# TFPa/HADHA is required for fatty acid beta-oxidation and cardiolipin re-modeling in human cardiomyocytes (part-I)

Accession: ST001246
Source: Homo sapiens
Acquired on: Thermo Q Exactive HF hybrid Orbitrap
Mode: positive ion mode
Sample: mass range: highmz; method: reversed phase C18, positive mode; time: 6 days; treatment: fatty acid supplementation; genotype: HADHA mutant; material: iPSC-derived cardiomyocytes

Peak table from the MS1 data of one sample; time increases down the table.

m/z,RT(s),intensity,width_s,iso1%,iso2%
1769.7293,200,2.0e7,2,118,71
1856.8291,200,1.1e7,2,123,75
1814.7802,200,9.1e6,2,123,74
1815.2841,200,1.2e6,3,93,23
1345.2680,200,1.1e6,2,-,-
1372.6006,200,8.1e5,3,171,-
1821.7935,200,8.0e5,2,197,-
1387.8160,200,6.7e5,3,83,67
1824.7795,200,6.2e5,2,125,-
1824.2985,200,6.2e5,2,-,-
1344.5799,201,1.1e8,2,174,-
1786.7657,201,1.1e8,2,131,-
1347.5500,201,2.1e7,2,84,-
1358.5864,201,6.9e6,2,193,-
1800.7719,201,4.5e6,2,274,-
1870.8441,201,3.0e6,2,119,73
1379.6103,201,1.5e6,2,191,-
1779.7477,201,1.2e6,2,117,-
1386.6187,201,1.1e6,2,187,-
1823.8008,201,1.0e6,2,-,-
1828.7980,201,9.0e5,2,163,-
1336.0659,201,8.6e5,2,130,-
1842.8164,201,7.8e5,2,130,62
1813.7675,201,5.9e5,2,-,-
1781.7427,201,5.7e5,2,86,-
1782.2358,201,5.5e5,2,-,-
1339.5463,201,5.4e5,2,34,-
1831.7965,201,4.9e5,3,77,-
1832.2829,201,4.7e5,3,41,-
1361.0751,201,2.0e6,3,167,-
1822.1802,201,4.6e5,3,-,-
1349.5292,202,8.6e6,2,168,-
1297.6277,202,7.3e5,2,84,33
1759.7170,251,2.5e7,3,118,73
1782.7927,251,1.5e7,3,115,72
1824.8408,251,7.9e6,3,121,77
1838.8567,251,3.2e6,3,119,76
1810.8262,251,7.7e5,3,123,82
1796.7983,251,5.1e5,3,108,61
1754.7660,251,4.4e7,3,116,70
1737.7395,251,2.5e7,3,115,70
1347.7351,252,1.2e7,3,89,41
1641.8977,252,7.5e5,2,95,51
1663.8775,252,5.7e5,2,119,79
1337.7317,253,3.1e6,2,90,42
1265.7362,256,4.8e5,3,71,30
1740.0435,257,7.0e5,2,98,53
1762.0248,257,5.3e5,2,103,54
1814.0549,260,7.4e5,3,113,-
1792.0734,260,1.7e6,3,-,-
1793.0766,261,1.8e6,3,57,-
1770.0916,261,1.3e6,3,106,59
1816.0598,261,4.6e5,3,-,-
1249.7401,262,1.3e7,2,68,28
1227.7580,262,3.1e6,2,72,31
1560.1024,268,6.9e5,2,87,56
1582.0867,268,4.9e5,2,96,65
1203.7368,274,8.9e5,3,69,28
1572.0724,275,5.4e5,2,93,50
1522.0779,275,1.3e6,2,102,52
1500.0963,276,3.4e6,2,90,46
1485.1366,276,2.4e6,5,-,-
1478.1140,276,2.0e6,3,94,44
1487.1435,276,6.1e5,5,-,-
1475.0986,276,6.4e5,2,118,-
1406.1427,277,1.1e8,3,88,42
1459.1202,277,2.2e7,4,89,43
1433.1038,277,1.4e7,3,88,38
1535.1571,277,9.1e5,4,76,-
1406.3465,277,6.4e5,3,93,-
1405.9366,277,6.1e5,3,106,50
1428.6248,278,3.4e6,4,59,15
1486.0776,278,1.1e6,3,107,-
1417.1321,278,1.0e6,3,192,-
1779.4081,278,7.6e5,3,233,-
1433.6024,278,5.4e5,3,61,-
1428.1230,278,1.6e7,4,93,41
1455.0939,278,1.6e6,4,90,45
1447.1198,278,8.2e5,4,106,45
1455.6157,278,7.9e5,4,39,65
1454.6117,278,5.4e5,4,-,-
1481.1027,279,2.3e6,4,99,49
1564.1245,279,6.2e5,5,82,39
1453.1334,279,4.8e5,3,117,-
1467.0930,279,7.9e5,5,112,78
1586.0991,279,6.0e5,3,97,54
1509.1392,280,1.1e6,5,94,44
1489.0807,280,6.1e5,5,79,41
1507.1193,280,5.9e5,3,92,-
1539.1234,280,5.3e5,6,-,-
1409.1060,281,1.1e6,3,94,39
1431.0873,281,4.9e5,2,90,-
1538.1143,282,6.1e5,6,-,-
1562.1178,282,5.8e5,4,90,-
1484.0653,282,5.4e5,2,82,-
1534.0812,282,4.8e5,3,93,-
1462.0849,282,3.4e6,3,88,41
1512.0992,282,2.5e6,3,89,62
1488.1003,282,2.0e6,3,82,40
1434.0489,282,9.1e5,3,77,54
1470.0850,282,7.0e5,3,94,51
1412.0698,283,9.8e6,2,84,39
1593.0968,283,1.1e6,2,93,50
1615.0732,283,7.4e5,2,78,48
1435.1242,283,6.9e5,3,80,33
1637.0594,283,6.1e5,2,92,45
1543.0801,283,5.2e5,3,76,40
1746.0886,285,1.2e6,4,87,50
1696.0729,285,9.3e5,2,87,48
1673.0873,285,2.6e6,2,128,82
1438.0840,286,1.1e6,4,88,44
1464.0993,287,2.0e7,3,91,43
1796.1004,287,5.0e6,3,101,57
1723.1018,287,2.3e6,4,158,-
1641.0888,287,1.6e6,2,97,60
1498.1208,287,1.0e6,2,93,47
1488.0959,287,7.7e5,3,-,-
1772.1022,287,6.7e5,3,95,-
1818.0817,287,6.5e5,2,109,53
1522.1197,287,5.8e5,2,89,-
1699.0992,287,4.8e5,4,113,73
1534.1135,287,4.6e5,3,42,-
1619.1088,288,8.2e6,4,96,51
1774.1211,288,2.3e7,3,104,58
1791.1463,288,3.5e6,3,104,61
1750.1202,288,3.2e6,3,97,57
1767.1480,288,5.0e5,3,96,44
1649.0821,289,1.6e6,3,108,88
1800.1276,289,8.6e5,4,98,56
1635.0826,289,4.5e5,4,-,-
1669.1240,290,2.1e7,3,99,54
1564.1309,290,1.7e8,3,97,51
1645.1251,290,2.3e6,4,-,-
1691.1036,290,1.7e6,4,112,54
1574.1496,290,1.1e6,5,-,-
1563.8895,290,1.1e6,2,-,-
1487.1529,291,2.6e6,3,79,38
1695.1374,291,1.5e6,3,130,58
1609.0627,291,1.2e6,3,105,74
1514.1146,292,8.2e7,4,94,-
1590.1452,292,3.7e7,4,106,54
1504.0729,292,8.2e6,3,101,-
1531.0907,292,4.0e6,4,59,-
1586.1103,292,3.6e6,3,101,-
1454.0560,292,2.4e6,3,94,37
1536.0967,292,2.4e6,2,75,-
1565.3140,292,1.8e6,3,-,-
1594.1521,292,1.8e6,3,-,-
1564.3644,292,1.3e6,3,101,-
1545.0835,292,1.2e6,4,-,-
1515.2895,292,1.0e6,3,-,-
1437.1319,292,8.2e5,3,75,24
1514.3360,292,7.5e5,3,99,-
1496.0733,292,6.5e5,4,113,47
1526.0414,292,5.7e5,2,135,73
1550.6091,292,5.6e5,3,53,-
1636.0853,292,5.4e5,4,57,-
1575.6224,292,5.1e5,4,153,-
1562.1106,292,1.3e6,5,91,-
1595.0934,292,1.1e6,4,-,-
1612.1261,292,9.9e5,4,72,61
1553.0666,293,6.1e5,2,82,61
1471.0357,293,4.6e5,3,91,-
1540.1301,294,4.8e7,5,97,-
1480.0721,294,3.4e6,3,137,83
1530.0855,294,3.2e6,6,-,-
1544.1341,294,1.8e6,4,-,-
1522.0872,294,9.7e5,6,79,-
1561.0625,294,9.0e5,3,-,-
1579.0858,294,8.4e5,3,98,55
1503.0520,294,6.0e5,3,-,-
1638.1517,294,5.7e5,2,-,-
1540.3564,294,4.8e5,3,-,-
1490.1153,294,4.2e7,3,91,45
1616.1615,294,2.8e7,3,98,52
1557.1090,294,5.2e6,4,74,34
1556.1032,294,3.2e6,4,-,-
1622.1241,294,1.3e6,4,-,-
1497.0470,294,8.9e5,4,99,-
1512.0948,294,8.9e5,4,96,-
1574.1098,294,5.2e5,4,-,-
1571.1014,295,2.7e6,4,-,-
1588.1308,295,2.1e6,4,107,-
1566.1464,295,1.0e8,4,97,51
1596.1181,295,6.4e6,4,106,60
1548.1051,295,3.2e6,4,87,35
1646.1319,295,2.1e6,4,95,56
1546.1021,295,1.9e6,5,-,-
1529.0689,295,1.4e6,5,-,-
1566.9094,295,6.5e5,3,-,-
1496.0447,295,5.0e5,3,-,-
1516.1319,296,2.4e8,3,92,46
1506.0900,296,1.3e7,4,122,73
1475.1516,296,2.9e6,3,87,46
1516.3627,296,1.6e6,3,92,46
1642.1772,296,1.6e6,3,97,57
1515.9022,296,1.4e6,3,101,56
1516.9509,296,1.2e6,3,40,-
1586.0757,296,7.4e5,3,132,-
1552.6315,296,7.1e5,4,-,-
1563.6201,296,6.3e5,3,95,77
1677.1061,296,5.8e5,4,-,-
1525.1664,296,5.8e5,3,-,-
1583.1193,296,5.3e5,6,90,-
1516.8391,296,4.9e5,3,-,-
1538.1131,296,6.6e6,4,93,-
1448.0690,296,5.6e5,3,102,-
1255.7877,297,4.1e6,5,70,-
1538.6184,297,9.8e5,3,77,43
1527.6175,297,8.2e5,4,105,-
1543.5932,297,5.6e5,4,-,-
1542.1463,298,7.1e7,3,93,46
1593.1660,298,1.0e7,6,44,16
1498.0837,298,6.1e6,3,93,46
1564.1289,298,5.4e6,3,102,-
1277.7690,298,2.4e6,2,65,25
1532.1036,298,2.0e6,3,104,65
1521.0647,298,1.7e6,2,69,-
1257.7930,298,1.2e6,5,32,-
1542.3723,298,6.4e5,3,85,-
1614.1372,298,5.9e5,6,101,-
1551.6172,298,5.6e5,3,-,-
1449.0971,298,5.1e5,2,-,-
1488.0376,298,4.7e5,2,102,-
1555.6068,298,4.7e5,6,66,-
1553.6327,298,4.5e5,7,171,-
1618.1842,299,2.4e6,3,101,48
1623.1398,299,1.0e6,3,55,21
1579.0638,299,7.0e5,3,-,-
1478.1169,299,6.0e5,3,90,-
1566.6235,299,4.7e5,4,-,-
1577.6341,299,4.6e5,7,73,88
1568.1621,299,5.3e7,4,96,48
1524.1048,299,1.0e7,7,89,47
1480.0339,299,1.5e6,3,90,-
1568.6072,299,6.5e5,3,75,31
1472.0649,299,5.9e5,4,88,-
1568.3934,299,5.0e5,3,100,45
1590.1448,300,3.7e6,4,102,-
1546.0704,300,2.3e6,5,107,-
1504.1321,300,1.9e6,4,87,41
1590.6488,300,5.1e5,2,66,-
1673.1587,301,5.0e5,2,109,52
1506.0497,302,1.7e6,3,98,51
1629.0950,302,4.6e5,3,90,-
1677.0938,303,5.4e5,4,100,69
1604.0857,303,4.9e5,8,-,-
1532.0717,304,1.8e7,3,96,48
1554.0472,304,2.4e6,4,102,-
1655.1106,304,2.3e6,4,98,57
1601.1550,304,6.6e5,6,-,-
1605.0911,304,6.3e5,7,-,-
1572.0926,304,2.4e6,7,100,-
1482.0508,304,2.0e6,3,109,50
1558.0855,304,1.9e6,2,111,64
1550.1384,305,2.7e7,3,97,48
1568.1626,305,1.9e7,4,100,51
1530.1500,305,3.1e6,4,94,-
1514.0635,305,2.4e6,3,98,35
1513.1336,305,1.7e6,3,-,-
1502.1103,305,7.7e5,2,-,-
1507.0886,305,6.2e5,3,-,-
1590.1480,306,6.4e5,3,93,-
1501.1054,306,1.4e6,4,-,-
1558.1430,307,2.7e6,2,-,-
1598.1338,307,1.7e6,3,94,61
1560.1466,307,1.3e6,3,-,-
1580.0765,307,1.3e6,3,110,67
1562.0694,307,9.9e5,3,98,56
1540.0905,307,8.9e5,3,-,-
1606.1121,307,8.6e5,5,96,-
1508.0826,307,8.6e5,6,-,-
1538.1446,307,4.9e5,4,98,-
1576.1674,307,8.1e6,4,100,-
1209.7822,307,8.1e5,3,75,31
1584.1705,308,2.3e6,3,104,52
1628.1062,308,1.3e6,3,112,69
1588.0817,308,7.7e5,4,105,62
1235.7978,308,6.4e5,3,65,29
1652.1093,308,5.7e5,3,106,57
1490.0538,308,5.1e5,3,81,41
1594.1795,309,3.6e6,5,-,-
1556.0798,309,1.7e6,4,83,-
1528.1281,309,8.9e5,3,-,-
1567.1311,309,6.7e5,4,-,-
1597.1917,309,6.5e5,4,-,-
1624.1560,309,5.3e5,4,103,-
1602.1845,310,3.6e6,4,97,-
1517.0738,310,7.9e5,3,53,23
1485.0678,310,7.6e5,3,45,16
1587.1725,310,5.3e5,3,-,-
1553.1703,310,4.6e6,5,52,-
1560.1751,310,2.9e6,3,97,-
1527.1522,311,1.5e6,2,-,-
1583.1551,311,4.8e5,3,-,-
1536.1742,312,4.3e6,3,95,51
1510.1553,312,2.2e6,4,93,55
1514.1665,312,5.1e5,4,-,-
1562.1873,312,3.2e6,3,94,51
1587.1939,312,7.8e5,3,-,-
1628.2000,312,7.1e5,3,104,51
1658.1604,312,6.7e5,3,52,23
1631.1100,312,6.5e5,3,104,52
1486.1552,312,4.9e5,3,81,42
1703.1307,313,1.3e6,3,97,65
1655.1102,313,1.1e6,3,98,-
1778.1524,313,4.7e6,3,103,58
1800.1332,313,1.3e6,3,107,61
1683.1791,313,7.3e5,3,109,62
1729.1439,313,4.9e5,3,87,52
1525.2035,314,9.0e6,3,97,48
1499.1902,314,3.9e6,3,94,48
1604.1980,314,3.8e6,5,100,49
1588.2026,314,2.8e6,3,95,53
1622.1931,314,1.8e6,4,-,-
1642.1593,314,1.3e6,2,86,-
1473.1716,314,9.6e5,2,95,-
1795.1789,314,8.6e5,3,104,61
1503.1749,314,8.4e5,5,76,-
1497.1304,314,7.7e5,4,82,-
1523.1914,314,7.6e5,3,95,-
1489.1672,314,7.5e5,3,83,53
1449.1642,314,7.2e5,4,78,37
1513.1745,314,5.8e5,5,-,-
1699.1746,314,5.4e5,5,115,69
1654.2176,314,4.6e5,3,100,44
1455.1258,315,2.9e7,3,95,47
1515.1833,315,2.4e7,3,94,48
1462.2037,315,1.5e7,3,91,44
1613.0990,315,1.3e7,3,98,51
1541.1984,315,1.0e7,4,95,46
1578.1824,315,8.2e6,7,104,49
1620.1863,315,3.8e6,4,95,-
1477.1021,315,1.6e6,2,94,43
1492.1090,315,1.5e6,3,92,-
1475.1823,315,1.3e6,5,89,34
1466.0605,315,1.2e6,4,86,-
1673.1542,315,9.4e5,4,101,56
1635.0782,315,8.0e5,3,82,45
1556.1796,315,8.0e5,6,57,-
1607.2095,315,7.7e5,4,29,-
1623.1977,315,7.1e5,4,-,-
1490.0587,315,5.9e5,4,100,-
1496.1097,315,5.4e5,3,-,-
1540.0811,315,5.4e5,5,-,-
1563.0808,315,4.6e5,3,-,-
1551.2174,315,4.5e5,3,-,-
1508.1047,316,2.3e7,3,97,47
1568.1616,316,1.3e7,3,98,-
1594.1774,316,1.1e7,3,104,53
1639.1138,316,7.8e5,5,110,-
1530.0817,316,6.8e5,3,117,66
1502.1577,316,6.3e5,2,-,-
1448.0481,316,4.0e7,3,95,46
1470.0255,316,1.1e6,2,92,48
1558.1135,316,6.9e5,4,88,-
1529.1710,317,2.8e6,4,-,-
1534.1199,317,1.2e7,5,95,-
1465.1672,317,1.0e7,3,92,44
1481.1516,317,3.0e6,3,96,44
1480.0651,317,1.3e6,3,-,-
1538.0742,317,8.8e5,5,96,-
1496.0384,317,5.0e5,2,133,78
1458.0895,318,4.4e7,3,93,45
1518.1466,318,3.8e7,3,95,-
1474.0624,318,3.0e7,3,94,50
1478.1546,318,2.9e6,3,88,39
1548.1724,318,6.9e5,2,-,-
1589.0924,318,6.1e5,3,-,-
1468.1318,319,1.9e8,4,89,43
1590.1078,319,5.8e6,4,-,-
1564.0886,319,3.5e6,4,88,44
1592.1155,319,3.0e6,4,30,-
1574.1335,319,2.0e6,7,107,-
1468.3459,319,1.6e6,3,-,-
1484.3222,319,8.2e5,3,-,-
1549.1161,319,7.7e5,5,-,-
1484.1047,320,9.8e7,4,91,44
1544.1615,320,2.3e7,4,94,52
1506.0788,320,2.6e6,4,93,-
1504.1669,320,1.9e6,3,84,29
1467.9150,320,9.1e5,4,-,-
1599.1328,320,8.4e5,3,-,-
1524.0679,320,4.8e5,3,85,-
1500.0779,320,4.9e7,3,98,48
1560.1353,320,7.8e6,4,106,57
1591.1124,320,4.9e6,4,-,-
1526.0901,320,3.9e6,3,99,-
1615.1137,320,2.6e6,3,121,60
1586.1523,320,1.7e6,3,114,52
1494.1470,321,1.2e8,3,91,46
1570.1773,321,1.7e7,4,104,58
1596.1922,321,3.3e6,3,79,45
1532.0933,321,2.5e6,2,97,-
1530.1779,321,1.8e6,4,83,-
1516.1336,321,1.1e6,3,63,-
1491.1899,321,7.7e5,4,97,49
1494.3708,321,7.3e5,2,-,-
1434.0884,321,5.9e5,3,92,-
1510.1211,321,7.6e7,4,92,49
